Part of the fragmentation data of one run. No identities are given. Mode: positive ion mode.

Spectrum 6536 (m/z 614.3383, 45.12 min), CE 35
177.130:0.07 272.192:0.17 282.073:0.13 307.351:0.06 331.057:0.06 359.218:0.11 377.446:0.25 378.747:0.07 460.328:0.59 467.101:0.06 478.370:0.10 483.800:0.09 509.700:0.07 521.238:0.08 533.145:0.06 533.859:0.22 541.986:0.08 568.169:1.00 569.289:0.11 571.633:0.20 578.269:0.42 589.974:0.09 590.712:0.11 591.977:0.06 593.328:0.18 596.163:0.43 596.947:0.34 597.662:0.08

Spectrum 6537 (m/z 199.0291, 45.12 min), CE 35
67.072:0.05 68.942:0.09 79.019:0.05 81.000:0.09 83.072:0.17 93.030:0.06 94.973:0.10 97.061:0.16 100.058:0.09 107.028:0.12 111.078:0.07 114.093:0.04 120.977:0.08 125.058:0.05 128.040:0.06 157.919:1.00 180.065:0.04 181.128:0.12

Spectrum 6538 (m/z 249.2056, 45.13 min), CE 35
101.048:0.05 115.013:0.28 116.962:0.08 172.995:1.00 174.963:0.06 208.028:0.06 221.074:0.06 231.117:0.27

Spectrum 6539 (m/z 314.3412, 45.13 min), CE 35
100.103:0.04 149.952:0.06 169.129:0.07 175.092:0.08 202.076:0.05 230.202:0.05 241.293:0.04 242.152:0.05 243.192:0.07 250.963:0.12 254.249:0.11 257.041:0.07 267.758:0.17 269.288:0.04 270.216:0.16 273.133:1.00 273.993:0.10 282.233:0.08 291.023:0.07 294.315:0.10 297.356:0.41 299.927:0.14

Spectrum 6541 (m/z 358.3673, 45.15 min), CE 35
102.121:0.16 106.023:0.30 286.314:0.11 295.135:0.06 296.347:0.51 314.352:0.53 315.289:0.11 316.933:0.16 322.349:0.06 339.772:1.00

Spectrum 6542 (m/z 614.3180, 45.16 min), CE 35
189.003:0.05 220.977:0.07 287.233:0.14 320.904:0.06 323.224:0.06 336.883:0.09 376.450:0.13 462.855:0.07 476.216:0.17 487.769:0.10 518.666:0.09 539.878:0.09 551.196:0.07 552.794:0.17 554.023:0.14 556.989:0.08 567.980:0.44 569.199:0.15 570.320:0.06 571.067:0.05 573.061:0.09 575.767:0.29 577.729:0.21 583.601:0.10 596.187:1.00 597.527:0.28 601.643:0.09 604.843:0.09

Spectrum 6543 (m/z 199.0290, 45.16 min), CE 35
66.898:0.05 68.953:0.12 72.101:0.04 79.104:0.04 81.009:0.10 83.081:0.20 93.030:0.09 95.119:0.08 97.071:0.19 100.017:0.05 107.042:0.12 111.035:0.11 113.987:0.06 121.092:0.13 125.127:0.07 128.051:0.04 158.001:1.00 180.205:0.05 181.172:0.09

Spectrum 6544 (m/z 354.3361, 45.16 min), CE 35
326.400:1.00 336.242:0.12

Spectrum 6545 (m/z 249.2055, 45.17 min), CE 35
100.930:0.09 115.041:0.41 117.000:0.16 173.156:1.00 174.946:0.18 191.144:0.05 193.159:0.07 203.151:0.09 205.068:0.05 206.991:0.05 208.119:0.08 221.041:0.05 231.105:0.27

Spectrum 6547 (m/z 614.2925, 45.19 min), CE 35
192.918:0.07 260.901:0.07 272.846:0.08 283.261:0.15 312.135:0.14 411.788:0.09 437.083:0.12 463.097:0.14 464.160:0.10 474.318:0.09 516.740:0.06 541.528:0.07 550.914:0.12 553.423:0.07 555.221:0.28 568.099:0.08 573.242:0.11 573.895:0.16 575.772:0.07 579.383:0.12 580.890:0.11 583.550:0.24 585.698:0.08 587.320:0.14 591.926:0.09 595.713:0.42 596.448:1.00 597.307:0.36

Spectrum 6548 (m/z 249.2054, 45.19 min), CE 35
114.943:0.28 117.036:0.11 172.969:1.00 174.895:0.10 193.028:0.09 209.007:0.04 220.952:0.08 231.157:0.36

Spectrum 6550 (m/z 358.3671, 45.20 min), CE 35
106.070:0.15 298.368:0.05 312.385:0.08 341.394:1.00 342.218:0.04

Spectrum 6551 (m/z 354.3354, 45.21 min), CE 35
101.980:0.05 267.218:0.13 284.949:0.07 296.348:0.05 307.226:0.05 309.858:0.07 312.886:0.30 313.882:0.10 318.140:0.09 335.708:0.23 336.415:1.00 339.070:0.06

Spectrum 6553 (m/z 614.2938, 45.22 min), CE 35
245.247:0.07 265.259:0.05 306.951:0.10 342.106:0.05 356.035:0.07 403.247:0.14 416.899:0.07 427.229:0.08 443.716:0.06 447.422:0.06 458.360:0.06 466.249:0.15 509.146:0.30 520.357:0.07 540.970:0.05 559.812:0.05 567.808:0.17 569.002:0.05 571.545:0.09 572.499:0.14 576.103:0.15 578.004:0.17 581.852:0.04 588.297:0.05 592.203:0.28 596.168:1.00 597.377:0.21 599.139:0.24

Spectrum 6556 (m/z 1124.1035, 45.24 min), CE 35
778.242:0.69 779.345:0.32 781.058:0.32 880.272:0.23 890.076:0.61 890.908:0.57 992.186:0.16 1071.138:1.00

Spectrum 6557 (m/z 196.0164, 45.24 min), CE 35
88.867:0.04 110.037:0.07 135.042:0.05 138.053:1.00 139.035:0.09 151.078:0.10 151.890:0.09 153.106:0.09 154.931:0.83 168.149:0.05 177.102:0.07 178.123:0.17

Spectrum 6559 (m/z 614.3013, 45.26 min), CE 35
220.977:0.13 232.978:0.10 262.120:0.17 287.021:0.17 309.376:0.16 313.945:0.08 321.140:0.08 350.973:0.11 388.918:0.10 393.027:0.09 422.105:0.11 441.397:0.09 486.498:0.41 491.302:0.08 499.094:0.08 509.484:0.18 521.204:0.14 543.075:0.12 568.386:0.24 571.162:0.37 579.343:0.11 591.244:0.09 592.836:0.18 593.868:0.11 595.299:0.35 596.207:1.00 597.379:0.19 605.241:0.21

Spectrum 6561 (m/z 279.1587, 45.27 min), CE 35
148.946:0.27 166.937:0.14 204.911:1.00 238.094:0.07 243.019:0.07 251.099:0.05 261.049:0.24

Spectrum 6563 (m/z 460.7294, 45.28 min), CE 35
205.252:0.09 212.969:0.05 223.018:0.11 229.031:0.07 249.114:0.08 299.191:0.05 301.278:0.07 329.899:0.07 355.396:0.07 356.682:0.05 368.260:0.07 385.741:0.07 398.800:0.12 409.213:0.07 414.226:0.28 415.209:0.15 417.662:0.11 419.090:0.55 420.061:0.19 424.334:0.33 425.378:0.20 432.297:0.06 432.942:0.05 434.106:0.07 436.885:0.07 442.183:1.00 443.391:0.94 445.135:0.08

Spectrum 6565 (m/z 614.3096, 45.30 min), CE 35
287.863:0.10 324.368:0.08 350.911:0.09 444.880:0.66 462.452:0.21 463.338:0.18 471.570:0.11 485.264:0.13 486.862:0.06 497.078:0.08 501.102:0.15 509.330:0.08 514.021:0.08 530.348:0.10 531.589:0.13 548.769:0.81 552.945:0.19 567.371:0.08 568.384:0.27 572.712:0.26 575.780:0.08 577.380:0.37 590.648:0.08 593.137:0.14 595.559:0.19 596.294:1.00 597.391:0.52 605.401:0.07

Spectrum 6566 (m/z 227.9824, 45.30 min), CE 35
186.862:1.00 209.934:0.11

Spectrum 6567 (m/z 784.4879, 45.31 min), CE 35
309.674:0.10 335.047:0.16 397.146:0.12 552.126:0.09 617.510:0.05 635.540:0.04 656.914:0.05 679.562:0.10 698.037:0.05 721.436:0.06 728.405:0.09 765.581:0.12 767.395:1.00

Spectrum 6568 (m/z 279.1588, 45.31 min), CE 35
148.927:0.31 167.023:0.20 201.047:0.06 204.861:1.00 238.132:0.06 243.149:0.04 251.228:0.06 261.208:0.21

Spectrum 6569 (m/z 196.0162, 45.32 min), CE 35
112.960:0.06 124.026:0.06 133.024:0.06 137.971:1.00 139.033:0.11 151.112:0.09 152.030:0.07 154.897:0.81 168.140:0.04 176.990:0.06 178.094:0.16

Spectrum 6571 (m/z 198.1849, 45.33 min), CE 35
66.982:0.12 69.025:0.44 71.061:0.13 72.089:0.18 81.054:0.57 82.942:1.00 86.043:0.15 93.001:0.37 95.073:0.54 97.037:0.92 99.947:0.22 105.082:0.13 105.974:0.12 107.031:0.49 109.078:0.09 110.923:0.34 114.099:0.26 121.063:0.52 125.066:0.29 128.081:0.22 135.157:0.13 138.183:0.10 139.047:0.08 142.088:0.07 157.005:0.47 163.066:0.10 169.912:0.10 180.077:0.35

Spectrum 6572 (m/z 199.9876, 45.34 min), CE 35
158.874:1.00

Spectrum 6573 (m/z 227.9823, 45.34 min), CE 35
186.952:1.00 210.129:0.04

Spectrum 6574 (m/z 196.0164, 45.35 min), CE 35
109.876:0.06 138.109:1.00 139.075:0.14 151.081:0.07 151.897:0.09 153.060:0.07 154.991:0.87 177.200:0.14 178.052:0.14 181.133:0.05

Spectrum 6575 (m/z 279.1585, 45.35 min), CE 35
149.002:0.28 167.040:0.18 204.915:1.00 221.107:0.05 237.983:0.11 261.117:0.19

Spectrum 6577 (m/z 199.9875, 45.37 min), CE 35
158.883:1.00

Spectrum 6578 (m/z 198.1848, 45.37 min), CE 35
66.924:0.17 68.965:0.41 70.996:0.11 71.950:0.12 78.915:0.19 81.059:0.50 82.945:0.77 86.019:0.19 93.030:0.47 94.976:0.38 96.909:1.00 100.031:0.28 104.967:0.18 106.024:0.11 106.938:0.55 109.082:0.14 110.115:0.12 111.093:0.31 114.025:0.28 120.987:0.58 125.035:0.21 128.080:0.26 135.079:0.10 139.165:0.10 142.163:0.09 157.003:0.47 163.136:0.11 180.107:0.37

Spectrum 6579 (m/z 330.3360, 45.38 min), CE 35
106.057:0.07 286.281:0.06 288.942:0.07 312.354:1.00

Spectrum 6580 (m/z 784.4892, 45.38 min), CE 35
309.356:0.31 324.076:0.10 353.175:0.23 428.782:0.08 639.229:0.16 700.531:0.06 741.451:0.07 748.052:0.18 749.041:0.11 766.656:0.15 767.449:1.00

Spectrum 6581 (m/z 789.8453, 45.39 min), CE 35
221.198:0.21 300.679:0.20 369.057:0.32 464.026:0.49 617.140:0.27 631.029:0.27 653.155:0.17 724.766:0.54 727.260:0.59 731.583:0.46 733.285:0.18 736.605:0.08 745.262:0.29 748.357:0.17 754.385:0.79 771.129:1.00 772.334:0.78 785.916:0.28

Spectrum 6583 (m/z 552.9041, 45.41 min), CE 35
188.879:0.11 235.063:0.07 237.075:0.14 270.315:0.11 338.172:0.13 371.020:0.12 399.447:0.12 422.937:0.08 445.221:0.10 453.472:0.11 466.429:0.09 471.268:0.19 485.012:0.13 488.996:0.10 490.245:0.07 497.522:0.08 506.060:0.06 507.346:0.28 509.675:0.09 517.544:0.23 522.952:0.17 527.990:0.16 529.374:0.11 534.364:0.49 535.277:1.00 538.062:0.10 540.855:0.08 544.856:0.08

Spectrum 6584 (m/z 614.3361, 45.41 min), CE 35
220.861:0.29 226.045:0.06 243.090:0.24 272.296:0.08 285.226:0.10 309.268:0.08 316.036:0.07 345.981:0.06 358.841:0.06 446.325:0.11 464.294:0.10 468.399:0.06 473.100:0.17 521.971:0.19 540.192:0.12 553.071:0.07 557.205:0.20 568.330:0.08 572.861:0.21 573.566:0.11 578.488:0.35 579.388:0.14 584.159:0.08 595.312:0.24 596.274:1.00 597.326:0.54 599.883:0.11 606.816:0.06

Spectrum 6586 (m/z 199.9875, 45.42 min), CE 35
158.877:1.00

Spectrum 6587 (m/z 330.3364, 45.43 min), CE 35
102.009:0.04 106.044:0.08 289.124:0.05 312.359:1.00

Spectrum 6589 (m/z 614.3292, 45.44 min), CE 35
177.141:0.12 206.935:0.12 226.096:0.30 265.160:0.10 266.110:0.10 286.696:0.16 323.811:0.16 331.224:0.16 335.377:0.10 367.179:0.14 411.202:0.09 425.676:0.20 462.326:0.37 483.180:0.17 500.548:0.16 504.802:0.15 508.010:0.22 509.384:0.17 521.193:0.10 552.852:0.20 568.508:0.18 571.507:0.13 572.908:0.11 577.240:0.16 596.493:0.96 597.213:1.00 599.262:0.13 599.887:0.10

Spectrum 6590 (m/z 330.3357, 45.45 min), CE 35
106.033:0.05 289.012:0.05 312.365:1.00

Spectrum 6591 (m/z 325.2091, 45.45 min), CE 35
212.026:0.04 268.143:0.84 269.197:1.00 307.272:0.06

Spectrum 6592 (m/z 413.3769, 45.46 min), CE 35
172.983:0.04 187.016:0.05 255.306:0.09 273.176:0.05 301.328:0.10 371.335:0.04 377.220:0.08 394.424:0.08 395.371:1.00

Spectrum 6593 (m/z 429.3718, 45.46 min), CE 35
149.149:0.05 157.055:0.05 163.171:0.04 165.111:0.05 201.014:0.04 214.930:0.05 217.222:0.07 221.168:0.05 229.289:0.10 235.201:0.13 239.245:0.05 243.274:0.06 271.248:0.12 275.310:0.09 287.357:0.09 289.203:0.23 299.309:0.07 301.334:0.05 303.205:0.05 313.340:0.06 317.242:0.06 323.402:0.05 341.189:0.04 379.133:0.04 381.397:0.05 383.218:0.11 393.455:0.28 411.456:1.00

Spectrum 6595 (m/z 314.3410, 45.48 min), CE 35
97.027:0.10 118.021:0.10 144.184:0.19 145.088:0.05 170.976:0.12 180.229:0.10 185.033:0.21 187.165:0.17 189.083:0.08 190.081:0.19 198.956:0.12 226.113:0.06 230.268:0.08 237.179:0.15 242.045:0.26 245.133:0.09 250.199:0.10 252.243:0.07 272.855:1.00 287.295:0.26 290.724:0.23 294.099:0.04 297.204:0.23 300.043:0.15 301.989:0.19 308.959:0.15 312.068:0.16

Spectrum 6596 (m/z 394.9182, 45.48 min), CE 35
145.069:0.08 171.218:0.13 205.142:0.08 213.094:0.13 221.230:0.10 265.019:0.07 269.153:0.14 275.149:0.10 293.041:0.09 296.692:0.26 306.094:0.10 321.190:0.06 324.161:0.06 325.263:0.08 335.872:0.09 339.207:0.12 347.984:0.07 350.091:0.09 354.029:0.14 358.410:0.08 359.066:0.10 367.203:0.10 372.711:0.07 375.109:0.07 376.244:0.59 377.297:1.00 378.389:0.15 385.863:0.07

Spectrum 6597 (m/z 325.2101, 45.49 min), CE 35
212.059:0.04 268.162:0.62 269.262:1.00 307.196:0.09

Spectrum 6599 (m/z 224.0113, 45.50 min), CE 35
151.926:0.06 153.095:0.13 182.944:1.00 200.852:0.11 205.187:0.12 205.992:0.10 207.172:0.18 208.117:0.06 209.970:0.04

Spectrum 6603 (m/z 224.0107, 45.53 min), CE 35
152.107:0.11 152.958:0.16 182.916:1.00 200.932:0.08 205.080:0.10 206.044:0.10 207.139:0.26 208.119:0.15 210.174:0.04

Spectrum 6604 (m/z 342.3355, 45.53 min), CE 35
296.342:0.06 300.724:0.05 313.833:0.16 324.359:1.00

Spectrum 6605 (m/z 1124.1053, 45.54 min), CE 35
780.285:0.12 890.204:0.27 891.203:0.32 893.379:0.07 990.764:1.00 992.260:0.71 1041.595:0.10 1080.027:0.20 1083.344:0.16 1100.987:0.67 1102.474:0.34 1106.645:0.62

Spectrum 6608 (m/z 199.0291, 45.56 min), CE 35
68.968:0.11 72.066:0.05 81.023:0.13 83.036:0.23 93.072:0.09 95.109:0.11 97.051:0.19 100.112:0.06 107.036:0.12 111.097:0.13 114.009:0.07 120.955:0.12 128.146:0.06 156.196:0.04 157.958:1.00 171.107:0.04 180.823:0.13

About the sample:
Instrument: LTQ-FT (Thermo Fisher Scientific)
Sample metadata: a blank or control run
Dataset: LC-MS analysis of parsley
Repository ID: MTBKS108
